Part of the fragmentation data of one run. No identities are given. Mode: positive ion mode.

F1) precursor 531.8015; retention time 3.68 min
high (33-100%)	89.057 / 133.081
mid (8-33%)	87.041 / 111.040 / 113.056 / 137.056 / 151.092 / 155.065 / 177.106 / 195.117 / 199.090 / 217.097 / 239.142 / 243.115 / 261.122 / 283.166 / 287.140 / 305.149 / 349.173 / 393.198 / 437.223 / 481.246

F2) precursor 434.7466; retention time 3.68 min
high (33-100%)	87.041 / 89.057 / 99.041 / 133.081
mid (8-33%)	69.031 / 83.046 / 100.047 / 111.039 / 122.061 / 129.051 / 144.074 / 149.055 / 155.066 / 166.084 / 177.107 / 180.096 / 225.139 / 233.071 / 349.174 / 378.087 / 391.183 / 393.200

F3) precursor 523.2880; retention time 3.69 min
high (33-100%)	133.081 / 181.044
mid (8-33%)	87.041 / 89.057 / 155.066 / 177.107 / 185.075 / 520.250 / 520.752
low (0-8%)	111.041 / 137.055 / 153.050 / 180.097 / 182.048 / 199.053 / 243.114 / 325.082 / 349.173 / 393.198 / 437.222 / 481.247 / 521.251

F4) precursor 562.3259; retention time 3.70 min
high (33-100%)	89.057 / 133.081 / 177.106
mid (8-33%)	87.041 / 111.040 / 137.055 / 155.065 / 195.116 / 199.090 / 217.098 / 239.141 / 243.114 / 261.122 / 283.166 / 287.139 / 305.147 / 331.164 / 349.172 / 393.196 / 437.222 / 481.246 / 542.261

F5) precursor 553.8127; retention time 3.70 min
high (33-100%)	89.056 / 133.081
mid (8-33%)	87.041 / 111.040 / 113.056 / 131.066 / 137.055 / 155.065 / 177.106 / 195.116 / 199.090 / 217.097 / 239.141 / 243.114 / 261.122 / 283.166 / 287.139 / 305.147 / 349.172 / 393.197 / 437.221 / 481.246

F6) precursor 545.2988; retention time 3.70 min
high (33-100%)	89.056 / 133.081 / 181.043 / 542.260 / 542.763
mid (8-33%)	87.041 / 111.040 / 137.055 / 155.065 / 177.106 / 182.047 / 185.075 / 199.090 / 243.114 / 325.081 / 349.172 / 393.196 / 437.221 / 481.246 / 543.263
low (0-8%)	153.049 / 287.139

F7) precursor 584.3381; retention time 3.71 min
high (33-100%)	89.056 / 133.081 / 177.106
mid (8-33%)	87.041 / 111.040 / 137.055 / 155.065 / 195.116 / 199.089 / 217.097 / 239.141 / 243.114 / 261.122 / 283.166 / 287.139 / 305.147 / 331.164 / 349.172 / 393.197 / 437.221 / 481.246 / 564.273

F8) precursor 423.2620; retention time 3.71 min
high (33-100%)	149.054
mid (8-33%)	89.056 / 105.030 / 133.081 / 177.106 / 180.095 / 211.089
low (0-8%)	73.025 / 80.052 / 87.040 / 102.064 / 124.077 / 131.065 / 144.072 / 150.058 / 155.095 / 212.091 / 221.130 / 247.077 / 251.071 / 403.196

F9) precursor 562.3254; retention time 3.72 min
high (33-100%)	89.057 / 133.081 / 177.106
mid (8-33%)	87.041 / 111.040 / 137.055 / 155.065 / 195.116 / 199.089 / 217.098 / 239.141 / 243.115 / 261.122 / 283.166 / 287.139 / 305.147 / 349.172 / 393.196 / 437.221 / 481.246 / 525.271 / 542.260

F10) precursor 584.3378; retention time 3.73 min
high (33-100%)	89.057 / 133.081 / 177.106
mid (8-33%)	87.041 / 111.040 / 137.055 / 155.065 / 195.116 / 199.090 / 217.097 / 239.141 / 243.114 / 261.122 / 283.166 / 287.139 / 305.147 / 331.164 / 349.172 / 393.196 / 437.221 / 481.246 / 564.273

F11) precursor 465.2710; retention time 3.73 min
high (33-100%)	87.041 / 89.056 / 99.041 / 133.081 / 177.106
mid (8-33%)	69.032 / 111.040 / 122.061 / 129.049 / 144.073 / 155.065 / 166.085 / 180.096 / 305.148 / 347.155 / 349.172 / 375.186 / 391.181 / 393.197 / 419.212 / 435.205 / 437.221

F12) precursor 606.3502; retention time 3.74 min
high (33-100%)	89.056 / 133.081 / 177.106
mid (8-33%)	87.041 / 111.040 / 137.055 / 155.065 / 195.116 / 199.090 / 217.098 / 239.141 / 243.115 / 261.122 / 283.166 / 287.139 / 305.147 / 331.164 / 349.172 / 393.197 / 437.221 / 481.246 / 525.271

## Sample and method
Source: Homo sapiens
Acquired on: impact
Study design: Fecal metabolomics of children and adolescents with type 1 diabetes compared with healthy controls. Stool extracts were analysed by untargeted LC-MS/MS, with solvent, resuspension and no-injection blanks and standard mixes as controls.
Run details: clinical group: type 1 diabetes; extract: methanol-water (1:1); material: feces; method: C18 reverse phase, positive ESI, Bruker Maxis Impact
Data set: SEED Grants - - Fecal
Repository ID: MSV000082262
